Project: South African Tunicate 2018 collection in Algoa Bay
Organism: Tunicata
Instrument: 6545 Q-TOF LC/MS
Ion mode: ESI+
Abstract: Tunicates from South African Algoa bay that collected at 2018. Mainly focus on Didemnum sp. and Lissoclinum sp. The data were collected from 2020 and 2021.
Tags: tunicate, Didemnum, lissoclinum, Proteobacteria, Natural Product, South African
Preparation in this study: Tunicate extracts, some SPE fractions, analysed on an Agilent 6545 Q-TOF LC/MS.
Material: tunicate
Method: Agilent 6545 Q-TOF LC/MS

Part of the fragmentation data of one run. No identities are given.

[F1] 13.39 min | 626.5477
m/z	relative abundance [%]
626.547	100
546.242	1
272.172	1
60.043	2
56.049	2

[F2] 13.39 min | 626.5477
m/z	relative abundance [%]
626.547	100
462.393	1
332.886	2
331.274	5
260.237	2
164.918	4
89.060	25

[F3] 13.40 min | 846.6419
m/z	relative abundance [%]
846.641	100
817.561	10
800.922	5
715.538	4
449.338	7
421.202	5
404.343	3
282.272	3
240.061	3
237.107	3
153.052	7
112.012	3
95.009	6

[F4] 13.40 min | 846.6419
m/z	relative abundance [%]
846.635	100
687.594	12
650.465	23
461.288	28
418.363	52
409.188	12
398.197	13
272.096	19
246.089	14
113.020	12
112.011	34
105.069	25
96.016	15
57.069	31

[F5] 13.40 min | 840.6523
m/z	relative abundance [%]
840.649	100
838.669	8
807.595	5
709.564	5
682.628	1
660.610	3
570.490	11
525.131	2

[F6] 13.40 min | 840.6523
m/z	relative abundance [%]
840.655	100
822.644	4
771.482	3
555.975	4
486.346	1
475.259	3
376.275	10
351.116	4
239.120	18
230.197	7

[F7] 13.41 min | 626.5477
m/z	relative abundance [%]
626.548	100
612.614	1
611.473	2

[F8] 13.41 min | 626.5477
m/z	relative abundance [%]
626.546	100
611.471	8
553.418	1
390.331	1
374.337	14
319.334	12
301.119	2
278.207	10
210.129	6
190.120	4
133.062	11
60.044	10

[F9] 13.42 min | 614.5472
m/z	relative abundance [%]
614.547	100
596.462	5
416.260	3

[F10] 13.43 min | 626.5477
m/z	relative abundance [%]
626.548	100
611.597	2
611.557	2
610.590	1
609.591	1
608.509	3
541.428	1
490.215	1
356.246	4
283.278	2
272.258	3
60.044	4

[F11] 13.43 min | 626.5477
m/z	relative abundance [%]
626.543	100
470.431	26
363.339	38
268.261	14
262.213	14
93.028	9

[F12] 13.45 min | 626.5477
m/z	relative abundance [%]
437.227	45
212.960	5
212.930	71
164.919	18
103.052	35
84.087	100

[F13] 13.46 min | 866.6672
m/z	relative abundance [%]
866.669	100
851.700	2
834.617	1
823.738	1
759.536	3
688.605	6
668.501	1
310.138	11
279.227	2

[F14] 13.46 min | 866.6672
m/z	relative abundance [%]
866.667	100
852.563	3
713.540	7
705.564	9
657.586	13
646.563	7
645.590	5
627.584	7
422.397	10
307.259	7
273.215	7
203.052	8
195.095	16
164.919	14

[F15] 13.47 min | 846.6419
m/z	relative abundance [%]
846.641	100
831.588	4
816.549	2
719.543	2
619.410	1
576.372	7
543.364	2
500.302	8
428.069	6
222.155	9
165.089	3
157.099	2

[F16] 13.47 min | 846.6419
m/z	relative abundance [%]
846.642	100
830.625	5
788.480	6
776.561	4
689.491	6
597.390	4
560.372	4
518.347	4
509.328	5
409.182	6
309.159	10
290.193	4
173.091	7
144.090	4

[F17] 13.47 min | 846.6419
m/z	relative abundance [%]
846.643	100
727.291	24
598.470	21
495.308	28
476.296	30
433.389	19
418.364	23
315.207	21
225.202	38
185.040	22
157.044	29
151.076	21
142.940	18
96.082	27

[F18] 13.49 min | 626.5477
m/z	relative abundance [%]
626.547	100
433.349	22
415.254	25
275.235	30

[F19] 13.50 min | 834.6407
m/z	relative abundance [%]
834.637	100
789.447	2
737.619	3
648.423	7
426.144	2
362.207	2
97.101	8

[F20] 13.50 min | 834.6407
m/z	relative abundance [%]
834.637	100
790.581	2
673.569	3
652.444	1
650.460	8
553.519	12
399.210	14
330.242	5
309.272	5
291.153	11
288.206	3
201.126	7
195.119	7
142.052	3

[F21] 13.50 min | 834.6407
m/z	relative abundance [%]
834.641	100
672.594	10
669.468	8
665.961	6
584.400	4
505.552	19
496.315	6
482.306	37
473.247	10
463.213	10
422.279	4
318.136	17
246.095	7
93.068	13

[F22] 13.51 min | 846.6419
m/z	relative abundance [%]
846.642	100
844.607	5
803.564	3
704.562	4
665.529	3
665.487	8
629.492	1
555.401	2
461.281	2
409.205	3
373.102	5
372.102	5
371.096	2
356.250	2

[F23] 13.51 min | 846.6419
m/z	relative abundance [%]
846.640	100
733.530	3
591.305	5
545.388	3
537.242	4
505.349	2
494.310	8
432.379	4
357.063	8
354.301	4
313.270	3
311.182	5
285.164	4
253.072	6

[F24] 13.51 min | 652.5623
m/z	relative abundance [%]
652.562	100
620.611	3
353.173	10
285.188	11

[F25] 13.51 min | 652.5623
m/z	relative abundance [%]
652.565	100
593.212	17
584.465	19
441.314	22
316.235	4
176.064	46
159.091	21
84.089	32

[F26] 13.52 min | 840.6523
m/z	relative abundance [%]
840.653	100
798.493	4
759.529	1
715.546	7
623.450	6
237.204	3

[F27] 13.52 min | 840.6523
m/z	relative abundance [%]
840.655	100
822.627	5
779.666	8
776.331	3
692.386	1
673.490	8
490.284	6
489.317	10
459.312	4
442.423	1
376.283	5
288.236	16
262.250	12

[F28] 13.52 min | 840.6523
m/z	relative abundance [%]
840.650	100
792.563	17
780.617	2
645.533	33
587.395	8
559.188	8
311.249	7
280.260	21
246.117	24
237.118	9
157.102	18

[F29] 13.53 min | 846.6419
m/z	relative abundance [%]
846.640	100
745.524	2
691.479	1
690.568	5
658.467	6
631.486	4
450.330	6
446.115	13
445.112	7
420.881	2
372.369	2
371.096	13
355.073	1

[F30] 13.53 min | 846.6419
m/z	relative abundance [%]
846.643	100
832.582	4
829.670	5
733.424	5
601.494	5
533.400	5
491.416	6
371.100	11
355.071	8
281.049	5
203.051	8
199.146	12
73.046	16
72.045	6

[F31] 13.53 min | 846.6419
m/z	relative abundance [%]
846.637	94
494.301	45
418.361	37
379.306	43
336.181	20
298.127	33
281.048	17
267.002	34
183.122	34
158.109	53
149.046	23
147.066	52
95.010	19
73.046	100

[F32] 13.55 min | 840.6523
m/z	relative abundance [%]
840.650	100
797.611	1
796.345	3
741.545	2
533.441	3
488.311	6
319.239	2
211.143	7

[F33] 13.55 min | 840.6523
m/z	relative abundance [%]
840.650	100
824.545	4
628.490	7
502.330	9
486.391	4
345.260	21
293.129	2
277.152	8
276.262	11
221.099	2
159.117	13

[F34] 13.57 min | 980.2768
m/z	relative abundance [%]
980.277	51
504.108	13
503.106	43
431.098	23
430.086	80
429.089	39
357.062	37
356.073	38
355.070	52
341.016	18
283.046	17
282.058	18
281.049	100
221.084	21

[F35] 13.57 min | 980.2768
m/z	relative abundance [%]
415.035	18
369.117	20
356.070	21
355.067	17
342.015	39
341.018	27
296.101	14
282.053	28
281.051	100
222.082	24
221.083	78
148.067	18
147.064	20
73.046	15

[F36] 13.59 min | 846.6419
m/z	relative abundance [%]
846.640	100
768.488	6
519.144	6
473.392	3
468.332	4
446.116	7
445.116	23
426.288	4
373.108	5
372.099	13
371.100	36
356.065	4
355.069	6
83.086	6

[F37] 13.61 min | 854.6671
m/z	relative abundance [%]
854.667	100
839.735	2
836.658	2
810.648	2
744.848	1
331.279	5
302.198	6
287.198	2
281.046	8

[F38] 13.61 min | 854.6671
m/z	relative abundance [%]
854.667	100
788.573	3
681.565	4
574.438	6
569.372	6
516.337	2
502.331	9
485.310	6
292.226	2
207.033	7
165.119	6
149.058	3
144.044	7
95.033	13

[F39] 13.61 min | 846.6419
m/z	relative abundance [%]
846.640	100
777.678	9
490.355	21
447.120	11
446.122	10
445.113	19
430.088	12
372.097	21
371.100	68
356.071	9
355.065	6
319.239	7
281.054	23
185.044	18

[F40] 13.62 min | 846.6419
m/z	relative abundance [%]
846.642	100
816.581	4
650.451	4
432.386	4
423.251	8
355.069	28
342.014	16
341.019	10
276.184	16
267.994	9
266.997	9
223.063	11
147.068	6
73.046	17

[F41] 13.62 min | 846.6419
m/z	relative abundance [%]
846.640	63
667.581	25
463.260	21
411.151	37
342.021	45
341.017	34
281.052	31
266.998	100
253.177	26
185.043	37
147.065	22
84.017	63
73.046	22
69.069	33

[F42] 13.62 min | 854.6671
m/z	relative abundance [%]
854.666	100
837.391	4
426.345	2
321.259	6

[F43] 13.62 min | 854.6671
m/z	relative abundance [%]
854.665	100
781.471	5
741.639	3
695.533	2
613.397	5
601.415	2
599.381	5
443.376	6
376.282	3
328.230	3
196.992	2
153.090	3
119.085	7
69.069	13

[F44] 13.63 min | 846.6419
m/z	relative abundance [%]
846.643	100
558.487	7
519.140	5
446.320	10
445.119	18
429.083	6
372.103	14
371.098	28
355.690	6
343.204	7
297.084	14
281.053	9
263.183	11
59.049	19

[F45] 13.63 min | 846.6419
m/z	relative abundance [%]
846.645	100
789.565	6
624.513	14
547.429	13
522.292	6
483.339	9
371.103	8
355.070	22
342.015	11
341.016	52
282.051	16
266.997	24
249.110	9
74.046	13

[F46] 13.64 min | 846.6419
m/z	relative abundance [%]
846.642	60
735.492	38
595.405	27
355.070	48
333.160	51
320.279	46
281.054	28
267.002	27
221.089	28
149.046	37
147.064	48
112.015	47
109.103	36
73.046	100

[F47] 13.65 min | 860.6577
m/z	relative abundance [%]
860.656	100
826.506	2
818.579	9
760.945	2
750.758	4
704.471	2
703.559	3
640.485	8
583.512	2
515.359	7
457.270	9
337.186	6

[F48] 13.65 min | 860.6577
m/z	relative abundance [%]
860.652	100
845.626	1
833.594	2
812.486	2
804.476	3
737.575	4
605.393	1
583.426	1
493.206	6
240.062	4
193.120	11

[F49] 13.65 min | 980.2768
m/z	relative abundance [%]
980.272	49
669.464	22
506.098	21
504.103	35
503.103	56
429.089	100
415.033	18
356.071	26
355.070	90
341.013	18
282.052	22
281.051	48
221.081	52
147.063	17

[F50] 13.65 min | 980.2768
m/z	relative abundance [%]
430.085	24
429.092	25
357.067	16
355.067	24
342.020	18
341.015	60
283.048	15
282.052	17
281.050	100
222.084	27
221.085	32
208.030	17
147.064	22
73.047	18

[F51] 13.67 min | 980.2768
m/z	relative abundance [%]
980.276	35
506.109	17
505.107	28
504.106	32
503.106	82
431.086	41
430.086	47
429.086	42
357.067	26
355.068	43
282.052	19
281.050	100
221.084	57
147.066	30

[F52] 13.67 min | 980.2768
m/z	relative abundance [%]
430.090	18
355.069	45
343.013	12
342.015	19
341.018	45
326.963	17
283.045	23
282.051	20
281.049	100
221.083	51
208.029	13
207.031	26
147.067	25
73.046	18

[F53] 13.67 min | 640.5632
m/z	relative abundance [%]
640.564	100
625.488	2
624.588	14
622.614	5
610.449	9
591.368	2
382.332	9
370.365	5
311.228	5
296.295	5
257.232	10
245.224	4
186.134	18

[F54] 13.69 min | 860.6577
m/z	relative abundance [%]
860.655	100
751.580	2
660.529	2
565.381	3
308.253	2
267.303	2

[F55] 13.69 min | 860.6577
m/z	relative abundance [%]
860.656	100
763.584	1
689.526	2
520.482	2
509.322	4
465.323	2
435.194	2
433.391	3

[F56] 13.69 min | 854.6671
m/z	relative abundance [%]
854.666	100
708.606	5
401.156	2

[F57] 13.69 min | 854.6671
m/z	relative abundance [%]
854.668	100
812.628	3
797.619	7
755.578	4
559.487	3
446.130	7
395.294	5
353.204	4
343.011	14
229.154	3
170.151	10

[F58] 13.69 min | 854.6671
m/z	relative abundance [%]
854.668	100
802.438	13
674.607	12
586.578	3
531.330	19
516.344	7
512.331	2
502.331	7
460.079	15
429.381	29
377.118	3
258.223	19
170.103	26
67.054	16

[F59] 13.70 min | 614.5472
m/z	relative abundance [%]
614.553	100
388.247	41
334.302	18
292.129	40
258.223	5
89.059	19

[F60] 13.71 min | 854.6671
m/z	relative abundance [%]
854.667	100
794.625	3
696.626	3
694.619	5
256.043	5
